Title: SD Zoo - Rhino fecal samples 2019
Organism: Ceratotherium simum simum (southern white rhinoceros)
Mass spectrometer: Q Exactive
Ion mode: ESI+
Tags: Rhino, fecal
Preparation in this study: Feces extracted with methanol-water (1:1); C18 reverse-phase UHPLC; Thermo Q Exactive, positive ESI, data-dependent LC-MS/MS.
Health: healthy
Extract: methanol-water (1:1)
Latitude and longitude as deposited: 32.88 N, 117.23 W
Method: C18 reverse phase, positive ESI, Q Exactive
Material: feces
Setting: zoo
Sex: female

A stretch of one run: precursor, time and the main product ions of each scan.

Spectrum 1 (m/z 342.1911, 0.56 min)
mass: 66.946 70.065 84.045 84.081 99.939 101.060 112.075 128.072 159.882 167.095 178.087 198.087 200.103 218.056 250.145 258.942 342.193
INTENSITY: 6 12 9 9 6 17 9 8 7 15 8 10 9 8 11 7 100

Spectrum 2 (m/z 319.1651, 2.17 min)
mass: 55.981 73.892 219.112 310.297 319.165
INTENSITY: 5 5 27 5 100

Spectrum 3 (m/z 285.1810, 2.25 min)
mass: 85.065 101.060 108.081 168.101 285.182
INTENSITY: 5 13 6 16 100

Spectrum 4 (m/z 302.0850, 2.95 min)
mass: 107.049 107.923 112.054 123.044 211.029 257.126 283.095 302.084
INTENSITY: 10 7 7 24 12 11 11 100

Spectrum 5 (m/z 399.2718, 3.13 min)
mass: 57.964 84.081 280.017 381.260 399.273
INTENSITY: 4 6 4 5 100

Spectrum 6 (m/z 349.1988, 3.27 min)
mass: 57.957 220.097 286.116 349.196
INTENSITY: 3 4 4 100

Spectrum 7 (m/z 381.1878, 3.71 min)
mass: 260.293 381.187
INTENSITY: 5 100

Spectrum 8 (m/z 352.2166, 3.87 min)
mass: 67.055 79.054 81.070 95.085 158.182 172.209 291.195 313.996 334.206 352.216
INTENSITY: 5 6 5 8 6 5 11 5 7 100

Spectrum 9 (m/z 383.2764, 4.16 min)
mass: 95.049 123.041 135.116 374.406 383.278
INTENSITY: 3 6 3 4 100

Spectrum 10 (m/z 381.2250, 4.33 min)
mass: 56.047 170.809 209.079 363.254 381.224
INTENSITY: 6 7 8 11 100

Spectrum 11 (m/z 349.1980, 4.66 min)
mass: 54.000 81.070 295.247 305.210 349.199
INTENSITY: 7 7 7 11 100

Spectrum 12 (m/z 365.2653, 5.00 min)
mass: 55.990 365.267
INTENSITY: 4 100

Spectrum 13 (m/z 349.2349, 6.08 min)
mass: 92.862 159.828 256.056 267.095 349.235
INTENSITY: 5 6 6 7 100

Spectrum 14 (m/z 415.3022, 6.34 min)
mass: 115.036 119.085 123.042 192.186 415.303
INTENSITY: 30 27 5 4 100

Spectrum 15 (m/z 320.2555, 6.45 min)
mass: 80.948 81.962 239.751 320.256
INTENSITY: 4 5 5 100
